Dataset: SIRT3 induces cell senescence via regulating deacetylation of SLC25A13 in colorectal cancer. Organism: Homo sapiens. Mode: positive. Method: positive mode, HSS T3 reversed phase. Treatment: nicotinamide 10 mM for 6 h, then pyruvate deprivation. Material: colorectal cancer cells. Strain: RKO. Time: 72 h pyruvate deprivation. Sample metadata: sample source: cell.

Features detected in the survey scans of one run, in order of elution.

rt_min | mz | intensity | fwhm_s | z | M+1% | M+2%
8.13 | 252.676 | 1.2e6 | 3 | - | - | -
8.13 | 549.396 | 1.1e6 | 3 | - | - | -
8.13 | 620.195 | 1.1e6 | 5 | - | - | -
8.13 | 136.112 | 1.1e6 | 5 | - | - | -
8.13 | 828.419 | 9.9e5 | 3 | - | - | -
8.13 | 619.944 | 9.9e5 | 5 | - | - | -
8.13 | 243.133 | 9.0e5 | 11 | - | - | -
8.13 | 495.254 | 7.7e5 | 7 | - | - | -
8.13 | 868.548 | 6.4e5 | 4 | - | - | -
8.13 | 246.144 | 6.2e5 | 7 | - | - | -
8.14 | 296.134 | 5.2e6 | 3 | - | - | -
8.14 | 706.365 | 5.0e6 | 3 | - | - | -
8.14 | 112.076 | 4.6e6 | 4 | - | - | -
8.14 | 823.591 | 3.7e6 | 3 | 3 | 86 | -
8.14 | 392.147 | 3.5e6 | 3 | - | - | -
8.14 | 82.065 | 3.5e6 | 189 | - | - | -
8.14 | 271.176 | 3.0e6 | 3 | - | - | -
8.14 | 823.424 | 2.6e6 | 3 | 3 | 161 | -
8.14 | 221.114 | 2.0e6 | 3 | - | - | -
8.14 | 215.084 | 1.7e6 | 4 | - | - | -
8.14 | 258.072 | 1.7e6 | 3 | - | - | -
8.14 | 125.071 | 1.4e6 | 4 | - | - | -
8.14 | 236.094 | 1.4e6 | 4 | - | - | -
8.14 | 275.512 | 1.4e6 | 3 | - | - | -
8.14 | 98.024 | 1.4e6 | 3 | - | - | -
8.14 | 823.256 | 1.2e6 | 3 | - | - | -
8.14 | 315.202 | 1.1e6 | 4 | - | - | -
8.14 | 348.175 | 1.1e6 | 4 | - | - | -
8.14 | 201.122 | 9.0e5 | 9 | - | - | -
8.14 | 271.127 | 9.0e5 | 6 | - | - | -
8.14 | 83.049 | 6.6e5 | 4 | - | - | -
8.14 | 369.211 | 5.1e5 | 4 | - | - | -
8.14 | 159.054 | 4.6e5 | 3 | - | - | -
8.14 | 172.096 | 4.6e5 | 30 | - | - | -
8.14 | 401.201 | 3.6e5 | 17 | - | - | -
8.14 | 287.786 | 3.3e5 | 9 | - | - | -
8.16 | 229.154 | 4.7e6 | 6 | 1 | 13 | -
8.16 | 394.162 | 2.7e6 | 4 | - | - | -
8.16 | 484.786 | 2.2e6 | 3 | 2 | 38 | -
8.16 | 296.097 | 2.0e6 | 4 | - | - | -
8.16 | 492.262 | 2.0e6 | 3 | - | - | -
8.16 | 100.112 | 1.7e6 | 3 | - | - | -
8.16 | 355.148 | 1.3e6 | 5 | - | - | -
8.16 | 376.170 | 1.3e6 | 5 | - | - | -
8.16 | 281.098 | 1.2e6 | 4 | - | - | -
8.16 | 277.138 | 1.0e6 | 3 | - | - | -
8.16 | 260.138 | 1.0e6 | 3 | - | - | -
8.16 | 304.863 | 9.2e5 | 3 | 3 | 51 | -
8.16 | 198.075 | 8.7e5 | 7 | - | - | -
8.16 | 332.180 | 8.4e5 | 4 | - | - | -
8.16 | 253.117 | 7.4e5 | 4 | - | - | -
8.16 | 313.691 | 6.0e5 | 4 | - | - | -
8.16 | 290.170 | 5.4e5 | 4 | - | - | -
8.16 | 227.138 | 5.3e5 | 8 | - | - | -
8.16 | 124.075 | 4.4e5 | 5 | - | - | -
8.16 | 183.076 | 4.1e5 | 7 | - | - | -
8.16 | 156.101 | 3.8e5 | 22 | - | - | -
8.16 | 111.055 | 3.7e5 | 81 | - | - | -
8.16 | 113.023 | 3.5e5 | 24 | - | - | -
8.16 | 127.075 | 3.4e5 | 59 | - | - | -
8.17 | 291.154 | 4.1e6 | 4 | - | - | -
8.17 | 292.191 | 3.9e6 | 5 | 2 | 27 | -
8.17 | 343.197 | 3.6e6 | 4 | 2 | 41 | -
8.17 | 100.076 | 2.8e6 | 9 | - | - | -
8.17 | 359.102 | 1.3e6 | 4 | - | - | -
8.17 | 685.387 | 1.1e6 | 3 | - | - | -
8.17 | 178.133 | 1.1e6 | 4 | - | - | -
8.17 | 390.185 | 7.7e5 | 3 | - | - | -
8.17 | 583.375 | 6.6e5 | 4 | - | - | -
8.17 | 242.034 | 5.4e5 | 73 | - | - | -
8.17 | 300.179 | 4.7e5 | 4 | - | - | -
8.17 | 428.139 | 4.2e5 | 4 | - | - | -
8.19 | 286.175 | 2.9e6 | 5 | 1 | 12 | -
8.19 | 323.126 | 2.7e6 | 4 | - | - | -
8.19 | 256.174 | 2.1e6 | 4 | - | - | -
8.19 | 261.130 | 2.0e6 | 4 | - | - | -
8.19 | 441.786 | 2.0e6 | 4 | 2 | 53 | -
8.19 | 292.441 | 2.0e6 | 6 | - | - | -
8.19 | 389.252 | 1.4e6 | 4 | 3 | 67 | -
8.19 | 176.073 | 8.2e5 | 6 | - | - | -
8.19 | 267.133 | 6.2e5 | 4 | - | - | -
8.19 | 419.773 | 6.1e5 | 4 | - | - | -
8.19 | 126.091 | 6.0e5 | 4 | - | - | -
8.20 | 231.169 | 4.1e6 | 7 | 1 | 15 | -
8.20 | 222.111 | 3.1e6 | 4 | - | - | -
8.20 | 402.210 | 2.6e6 | 4 | - | - | -
8.20 | 599.387 | 2.6e6 | 4 | 1 | 38 | -
8.20 | 280.184 | 2.2e6 | 4 | 3 | 58 | -
8.20 | 424.206 | 2.0e6 | 3 | - | - | -
8.20 | 218.138 | 1.9e6 | 6 | - | - | -
8.20 | 304.149 | 1.8e6 | 4 | - | - | -
8.20 | 254.641 | 1.1e6 | 4 | - | - | -
8.20 | 176.037 | 1.1e6 | 4 | - | - | -
8.20 | 217.096 | 1.0e6 | 4 | - | - | -
8.20 | 163.133 | 9.2e5 | 5 | - | - | -
8.20 | 502.510 | 7.8e5 | 4 | - | - | -
8.20 | 202.016 | 4.8e5 | 5 | - | - | -
8.20 | 415.217 | 3.4e5 | 6 | - | - | -
8.22 | 132.080 | 4.5e6 | 5 | - | - | -
8.22 | 328.198 | 3.7e6 | 5 | 3 | 95 | -
8.22 | 170.059 | 2.4e6 | 4 | - | - | -
8.22 | 130.065 | 2.1e6 | 5 | - | - | -
8.22 | 262.200 | 2.0e6 | 3 | - | - | -
8.22 | 326.206 | 1.7e6 | 5 | - | - | -
8.22 | 337.138 | 1.4e6 | 5 | - | - | -
8.22 | 281.184 | 1.4e6 | 5 | - | - | -
8.22 | 143.072 | 1.3e6 | 4 | - | - | -
8.22 | 339.153 | 1.2e6 | 5 | - | - | -
8.22 | 117.057 | 1.2e6 | 4 | - | - | -
8.22 | 206.094 | 1.1e6 | 3 | - | - | -
8.22 | 446.236 | 9.3e5 | 4 | - | - | -
8.22 | 317.446 | 8.4e5 | 5 | - | - | -
8.22 | 281.435 | 7.7e5 | 4 | - | - | -
8.22 | 142.065 | 7.5e5 | 4 | - | - | -
8.22 | 491.794 | 6.9e5 | 4 | - | - | -
8.22 | 365.210 | 6.5e5 | 6 | - | - | -
8.22 | 265.674 | 6.3e5 | 5 | - | - | -
8.22 | 285.096 | 5.6e5 | 14 | - | - | -
8.22 | 229.100 | 5.6e5 | 5 | - | - | -
8.22 | 510.709 | 5.3e5 | 5 | - | - | -
8.22 | 290.790 | 5.3e5 | 4 | - | - | -
8.22 | 410.154 | 5.3e5 | 4 | - | - | -
8.22 | 417.104 | 3.6e5 | 4 | - | - | -
8.22 | 176.971 | 3.4e5 | 15 | - | - | -
8.22 | 148.976 | 3.2e5 | 12 | - | - | -
8.23 | 278.184 | 2.9e6 | 4 | 2 | 27 | -
8.23 | 160.075 | 1.8e6 | 4 | - | - | -
8.23 | 199.987 | 1.3e6 | 69 | - | - | -
8.23 | 170.080 | 1.3e6 | 7 | - | - | -
8.23 | 218.101 | 1.1e6 | 5 | - | - | -
8.23 | 172.132 | 1.0e6 | 4 | - | - | -
8.23 | 317.195 | 9.6e5 | 7 | - | - | -
8.23 | 222.148 | 9.3e5 | 4 | - | - | -
8.23 | 221.091 | 6.8e5 | 4 | - | - | -
8.23 | 410.189 | 5.8e5 | 5 | - | - | -
8.23 | 274.929 | 4.7e5 | 8 | - | - | -
8.23 | 380.215 | 3.5e5 | 4 | - | - | -
8.25 | 76.040 | 2.1e6 | 4 | - | - | -
8.25 | 283.174 | 2.0e6 | 4 | - | - | -
8.25 | 480.306 | 1.7e6 | 17 | - | - | -
8.25 | 305.156 | 1.4e6 | 4 | - | - | -
8.25 | 171.992 | 1.1e6 | 72 | - | - | -
8.25 | 317.126 | 8.6e5 | 6 | - | - | -
8.25 | 274.164 | 7.3e5 | 4 | - | - | -
8.25 | 295.164 | 7.1e5 | 9 | - | - | -
8.25 | 383.227 | 6.1e5 | 6 | - | - | -
8.25 | 342.873 | 5.6e5 | 6 | 3 | 91 | -
8.25 | 138.091 | 5.6e5 | 5 | - | - | -
8.25 | 174.075 | 5.3e5 | 6 | - | - | -
8.25 | 322.210 | 4.5e5 | 4 | - | - | -
8.25 | 90.092 | 4.4e5 | 100 | - | - | -
8.25 | 99.055 | 4.3e5 | 6 | - | - | -
8.25 | 454.290 | 3.9e5 | 18 | - | - | -
8.25 | 123.116 | 3.2e5 | 23 | - | - | -
8.26 | 197.128 | 2.5e6 | 6 | - | - | -
8.26 | 86.060 | 2.2e6 | 160 | - | - | -
8.26 | 285.154 | 1.6e6 | 7 | - | - | -
8.26 | 699.403 | 1.6e6 | 3 | 1 | 32 | -
8.26 | 150.127 | 8.0e5 | 9 | - | - | -
8.26 | 304.128 | 6.4e5 | 6 | - | - | -
8.26 | 338.133 | 5.1e5 | 13 | - | - | -
8.26 | 180.101 | 4.1e5 | 4 | - | - | -
8.26 | 328.221 | 3.9e5 | 9 | - | - | -
8.26 | 209.128 | 3.7e5 | 7 | - | - | -
8.28 | 221.102 | 2.1e6 | 5 | - | - | -
8.28 | 335.104 | 1.9e6 | 4 | - | - | -
8.28 | 320.159 | 1.2e6 | 5 | - | - | -
8.28 | 265.153 | 8.6e5 | 8 | - | - | -
8.28 | 284.184 | 3.9e5 | 8 | - | - | -
8.28 | 229.117 | 3.9e5 | 4 | - | - | -
8.28 | 161.107 | 3.5e5 | 4 | - | - | -
8.29 | 155.154 | 3.3e6 | 4 | - | - | -
8.29 | 344.226 | 1.9e6 | 4 | - | - | -
8.29 | 320.123 | 1.2e6 | 5 | - | - | -
8.29 | 295.127 | 1.1e6 | 4 | - | - | -
8.29 | 227.149 | 9.3e5 | 6 | - | - | -
8.29 | 346.196 | 6.5e5 | 6 | - | - | -
8.29 | 327.200 | 6.5e5 | 3 | - | - | -
8.29 | 236.127 | 5.4e5 | 5 | - | - | -
8.29 | 372.218 | 4.8e5 | 10 | 2 | 41 | -
8.29 | 172.060 | 4.5e5 | 4 | - | - | -
8.29 | 289.120 | 3.7e5 | 4 | - | - | -
8.29 | 349.182 | 3.7e5 | 4 | - | - | -
8.31 | 275.047 | 4.3e6 | 5 | 1 | 14 | -
8.31 | 332.870 | 3.5e6 | 5 | 3 | 56 | -
8.31 | 389.123 | 1.9e6 | 4 | 2 | 43 | -
8.31 | 296.092 | 1.1e6 | 4 | - | - | -
8.31 | 168.065 | 1.0e6 | 11 | - | - | -
8.31 | 498.802 | 9.2e5 | 5 | 2 | 58 | -
8.31 | 206.055 | 5.5e5 | 5 | - | - | -
8.31 | 378.165 | 3.6e5 | 5 | - | - | -
8.31 | 385.243 | 3.6e5 | 4 | - | - | -
8.33 | 272.184 | 2.2e6 | 4 | 1 | 12 | -
8.33 | 130.159 | 1.7e6 | 5 | - | - | -
8.33 | 344.180 | 9.6e5 | 6 | - | - | -
8.33 | 142.086 | 6.7e5 | 11 | - | - | -
8.33 | 476.247 | 3.7e5 | 5 | - | - | -
8.33 | 269.148 | 3.4e5 | 6 | - | - | -
8.33 | 285.143 | 3.2e5 | 9 | - | - | -
8.34 | 245.185 | 2.9e6 | 8 | 1 | 12 | -
8.34 | 388.252 | 1.0e6 | 4 | - | - | -
8.34 | 291.154 | 8.8e5 | 6 | - | - | -
8.34 | 360.236 | 4.8e5 | 4 | - | - | -
8.34 | 143.106 | 4.0e5 | 8 | - | - | -
8.36 | 169.075 | 1.2e6 | 5 | - | - | -
8.36 | 90.526 | 9.5e5 | 104 | - | - | -
8.36 | 212.106 | 5.7e5 | 4 | - | - | -
8.36 | 337.160 | 5.2e5 | 6 | - | - | -
8.36 | 374.227 | 4.8e5 | 6 | - | - | -
8.36 | 290.589 | 4.4e5 | 13 | - | - | -
8.37 | 211.143 | 9.7e5 | 6 | - | - | -
8.37 | 218.174 | 8.7e5 | 5 | - | - | -
8.37 | 249.156 | 7.0e5 | 5 | - | - | -
8.37 | 178.052 | 6.9e5 | 4 | - | - | -
8.37 | 429.227 | 6.2e5 | 4 | - | - | -
8.37 | 261.133 | 5.3e5 | 4 | - | - | -
8.37 | 117.102 | 4.3e5 | 4 | - | - | -
8.39 | 305.169 | 4.1e6 | 5 | 1 | 15 | -
8.39 | 144.080 | 4.1e6 | 5 | - | - | -
8.39 | 149.026 | 1.6e6 | 4 | - | - | -
8.39 | 457.110 | 1.5e6 | 6 | 1 | 16 | -
8.39 | 300.215 | 1.3e6 | 4 | - | - | -
8.39 | 399.125 | 8.5e5 | 4 | - | - | -
8.39 | 406.162 | 4.5e5 | 4 | - | - | -
8.41 | 231.112 | 1.7e6 | 4 | - | - | -
8.41 | 252.122 | 1.1e6 | 4 | - | - | -
8.41 | 432.278 | 7.5e5 | 4 | - | - | -
8.41 | 372.175 | 5.9e5 | 4 | - | - | -
8.42 | 357.213 | 3.1e6 | 4 | 2 | 34 | -
8.42 | 160.096 | 1.7e6 | 5 | - | - | -
8.42 | 460.252 | 1.5e6 | 6 | 1 | 29 | -
8.42 | 299.170 | 1.2e6 | 9 | - | - | -
8.42 | 713.418 | 5.0e5 | 4 | - | - | -
8.42 | 744.676 | 4.4e5 | 9 | - | - | -
8.42 | 427.262 | 4.2e5 | 9 | 3 | 58 | -
8.42 | 309.854 | 4.2e5 | 5 | - | - | -
8.44 | 167.081 | 2.0e6 | 6 | - | - | -
8.44 | 216.086 | 1.1e6 | 6 | - | - | -
8.44 | 325.138 | 6.8e5 | 4 | - | - | -
8.44 | 190.122 | 6.8e5 | 4 | - | - | -
8.44 | 714.389 | 4.7e5 | 14 | - | - | -
8.44 | 857.065 | 3.9e5 | 11 | - | - | -
8.44 | 347.179 | 3.2e5 | 11 | - | - | -
8.46 | 150.058 | 2.4e6 | 5 | 1 | 15 | -
8.46 | 714.639 | 1.7e6 | 12 | - | - | -
8.46 | 779.696 | 1.5e6 | 13 | - | - | -
8.46 | 208.063 | 1.3e6 | 5 | - | - | -
8.46 | 705.219 | 1.0e6 | 8 | - | - | -
8.46 | 320.698 | 9.8e5 | 14 | 2 | 33 | -
8.46 | 857.365 | 9.6e5 | 10 | - | - | -
8.46 | 104.053 | 9.4e5 | 5 | - | - | -
8.46 | 174.058 | 9.2e5 | 4 | - | - | -
8.46 | 857.265 | 9.1e5 | 7 | - | - | -
8.46 | 659.898 | 8.9e5 | 12 | - | - | -
8.46 | 133.031 | 8.6e5 | 5 | - | - | -
8.46 | 320.949 | 8.5e5 | 15 | - | - | -
8.46 | 214.050 | 8.3e5 | 5 | - | - | -
8.46 | 650.972 | 7.4e5 | 7 | - | - | -
8.46 | 769.056 | 7.3e5 | 8 | - | - | -
8.46 | 769.147 | 6.1e5 | 6 | - | - | -
8.46 | 651.049 | 6.1e5 | 5 | - | - | -
8.46 | 952.850 | 5.6e5 | 9 | - | - | -
8.46 | 744.858 | 3.3e5 | 8 | - | - | -
8.46 | 289.138 | 3.2e5 | 4 | - | - | -
8.47 | 159.064 | 4.5e6 | 5 | - | - | -
8.47 | 339.153 | 3.0e6 | 5 | 1 | 14 | -
8.47 | 279.169 | 2.0e6 | 5 | 1 | 21 | -
8.47 | 779.606 | 1.8e6 | 9 | - | - | -
8.47 | 714.723 | 1.8e6 | 13 | - | - | -
8.47 | 779.515 | 1.7e6 | 8 | - | - | -
8.47 | 779.788 | 1.3e6 | 7 | - | - | -
8.47 | 714.472 | 1.3e6 | 7 | 3 | 109 | -
8.47 | 659.821 | 1.3e6 | 9 | - | - | -
8.47 | 857.466 | 1.3e6 | 8 | - | - | -
8.47 | 199.057 | 9.0e5 | 4 | - | - | -
8.47 | 857.566 | 8.6e5 | 12 | - | - | -
8.47 | 779.878 | 7.5e5 | 11 | - | - | -
8.47 | 779.332 | 7.5e5 | 15 | - | - | -
8.47 | 715.056 | 6.9e5 | 8 | - | - | -
8.47 | 330.226 | 6.9e5 | 5 | - | - | -
8.47 | 769.330 | 6.5e5 | 6 | - | - | -
8.47 | 230.045 | 5.9e5 | 6 | - | - | -
8.47 | 857.165 | 5.9e5 | 8 | 2 | 109 | -
8.47 | 650.895 | 5.6e5 | 9 | - | - | -
8.47 | 769.237 | 5.5e5 | 8 | - | - | -
8.47 | 857.766 | 4.3e5 | 12 | - | - | -
8.47 | 768.964 | 4.3e5 | 6 | - | - | -
8.47 | 245.127 | 4.2e5 | 8 | - | - | -
8.47 | 769.420 | 4.2e5 | 20 | - | - | -
8.47 | 141.090 | 4.0e5 | 12 | - | - | -
8.47 | 952.294 | 3.9e5 | 19 | 3 | 212 | -
8.47 | 780.061 | 3.3e5 | 13 | - | - | -
8.49 | 241.108 | 2.1e6 | 5 | 2 | 22 | -
8.49 | 420.725 | 1.9e6 | 4 | 2 | 46 | -
8.49 | 152.034 | 1.7e6 | 5 | - | - | -
8.49 | 779.424 | 1.1e6 | 9 | - | - | -
8.49 | 714.973 | 9.3e5 | 6 | - | - | -
8.49 | 169.060 | 9.2e5 | 5 | - | - | -
8.49 | 190.089 | 9.1e5 | 8 | - | - | -
8.49 | 659.589 | 5.4e5 | 5 | - | - | -
8.49 | 952.405 | 5.2e5 | 8 | 3 | 87 | -
8.49 | 705.386 | 5.1e5 | 8 | - | - | -
8.49 | 160.042 | 4.9e5 | 5 | - | - | -
8.49 | 190.052 | 4.9e5 | 4 | - | - | -
8.49 | 660.053 | 4.8e5 | 6 | - | - | -
8.49 | 846.161 | 4.3e5 | 15 | - | - | -
8.49 | 779.241 | 4.1e5 | 11 | - | - | -
8.49 | 840.442 | 3.6e5 | 4 | - | - | -
8.49 | 769.512 | 3.3e5 | 12 | - | - | -
8.51 | 134.993 | 1.6e6 | 4 | - | - | -
8.51 | 714.556 | 1.6e6 | 8 | 3 | 83 | -
8.51 | 659.744 | 9.3e5 | 13 | - | - | -
8.51 | 140.106 | 8.6e5 | 5 | - | - | -
8.51 | 113.060 | 8.4e5 | 8 | - | - | -
8.51 | 705.052 | 8.1e5 | 10 | - | - | -
8.51 | 129.102 | 7.8e5 | 5 | - | - | -
8.51 | 705.135 | 7.7e5 | 11 | - | - | -
8.51 | 222.079 | 7.6e5 | 3 | - | - | -
8.51 | 659.667 | 7.2e5 | 13 | - | - | -
8.51 | 333.154 | 6.9e5 | 6 | - | - | -
8.51 | 952.516 | 6.2e5 | 12 | - | - | -
8.51 | 651.126 | 5.7e5 | 10 | - | - | -
8.51 | 779.970 | 5.1e5 | 7 | - | - | -
8.51 | 845.860 | 4.6e5 | 10 | - | - | -
8.51 | 660.130 | 4.2e5 | 12 | - | - | -
8.51 | 704.968 | 3.9e5 | 11 | 3 | 183 | -
8.51 | 659.512 | 3.9e5 | 14 | - | - | -
8.51 | 440.146 | 3.8e5 | 14 | - | - | -
8.51 | 195.087 | 3.5e5 | 4 | - | - | -
8.52 | 659.975 | 9.1e5 | 8 | - | - | -
8.52 | 375.128 | 6.0e5 | 6 | - | - | -
8.52 | 846.061 | 4.9e5 | 10 | - | - | -
8.52 | 650.818 | 4.0e5 | 8 | - | - | -
8.54 | 214.106 | 3.0e6 | 5 | - | - | -
8.54 | 212.091 | 6.8e5 | 6 | - | - | -
8.54 | 190.107 | 6.8e5 | 4 | - | - | -
8.54 | 474.231 | 6.8e5 | 5 | - | - | -
8.54 | 168.101 | 6.3e5 | 5 | - | - | -
8.54 | 360.211 | 4.5e5 | 6 | - | - | -
8.54 | 217.106 | 3.6e5 | 7 | - | - | -
8.54 | 248.112 | 3.5e5 | 4 | - | - | -
8.57 | 274.163 | 6.1e5 | 4 | - | - | -
8.59 | 112.076 | 2.1e6 | 5 | - | - | -
8.59 | 313.153 | 4.7e5 | 4 | - | - | -
8.59 | 288.179 | 4.1e5 | 4 | - | - | -
8.60 | 246.078 | 1.6e6 | 4 | - | - | -
8.60 | 318.189 | 6.3e5 | 4 | - | - | -
8.60 | 186.112 | 5.5e5 | 9 | - | - | -
8.62 | 238.071 | 2.4e6 | 5 | 1 | 13 | -
8.62 | 414.247 | 1.1e6 | 6 | 1 | 28 | -
8.64 | 381.099 | 2.1e6 | 5 | 2 | 28 | -
8.64 | 276.125 | 6.5e5 | 4 | - | - | -
8.64 | 438.203 | 4.8e5 | 4 | - | - | -
8.64 | 162.003 | 4.3e5 | 4 | - | - | -
8.64 | 194.153 | 3.4e5 | 4 | - | - | -
8.65 | 109.076 | 2.7e6 | 7 | 1 | 7 | -
8.65 | 502.183 | 7.0e5 | 4 | - | - | -
8.67 | 243.133 | 7.9e5 | 5 | - | - | -
8.67 | 262.127 | 3.7e5 | 4 | - | - | -
8.68 | 260.184 | 6.0e5 | 4 | - | - | -
8.68 | 174.054 | 4.3e5 | 6 | - | - | -
8.70 | 113.096 | 3.6e5 | 6 | - | - | -
8.73 | 111.039 | 1.5e6 | 126 | - | - | -
8.73 | 185.106 | 9.5e5 | 4 | - | - | -
8.73 | 184.099 | 5.4e5 | 3 | - | - | -
8.73 | 235.097 | 4.0e5 | 4 | - | - | -
8.75 | 167.033 | 2.3e6 | 8 | 1 | 8 | -
8.75 | 102.034 | 1.2e6 | 123 | - | - | -
8.75 | 188.127 | 9.7e5 | 4 | - | - | -
8.75 | 183.185 | 6.5e5 | 4 | - | - | -
8.75 | 142.122 | 5.6e5 | 7 | - | - | -
8.75 | 110.522 | 5.0e5 | 41 | - | - | -
8.75 | 190.049 | 4.7e5 | 8 | - | - | -
8.77 | 174.021 | 3.1e6 | 6 | - | - | -
8.77 | 453.341 | 2.0e6 | 4 | 1 | 24 | -
8.77 | 126.091 | 1.4e6 | 5 | - | - | -
8.77 | 170.117 | 1.2e6 | 5 | - | - | -
8.77 | 99.531 | 8.9e5 | 77 | - | - | -
8.77 | 210.109 | 8.3e5 | 6 | - | - | -
8.77 | 475.323 | 6.1e5 | 4 | - | - | -
8.77 | 248.056 | 5.5e5 | 11 | - | - | -
8.77 | 227.174 | 5.1e5 | 5 | - | - | -
8.77 | 704.968 | 4.0e5 | 6 | - | - | -
8.77 | 105.033 | 3.5e5 | 6 | - | - | -
8.78 | 991.243 | 3.8e5 | 19 | - | - | -
8.78 | 169.085 | 3.5e5 | 20 | - | - | -
8.80 | 172.005 | 1.3e6 | 4 | - | - | -
8.80 | 186.148 | 9.9e5 | 5 | - | - | -
8.80 | 348.068 | 5.1e5 | 62 | - | - | -
8.81 | 184.060 | 1.9e6 | 5 | - | - | -
8.81 | 242.065 | 9.6e5 | 5 | - | - | -
8.83 | 123.091 | 3.5e6 | 5 | - | - | -
8.83 | 165.102 | 4.2e5 | 7 | - | - | -
8.83 | 779.969 | 3.8e5 | 4 | - | - | -
8.83 | 321.597 | 3.3e5 | 4 | - | - | -
8.85 | 439.099 | 4.0e5 | 51 | - | - | -
8.85 | 382.268 | 3.8e5 | 4 | - | - | -
8.86 | 241.202 | 8.0e5 | 4 | - | - | -
8.86 | 167.012 | 3.3e5 | 108 | - | - | -
8.88 | 183.101 | 4.4e5 | 10 | - | - | -
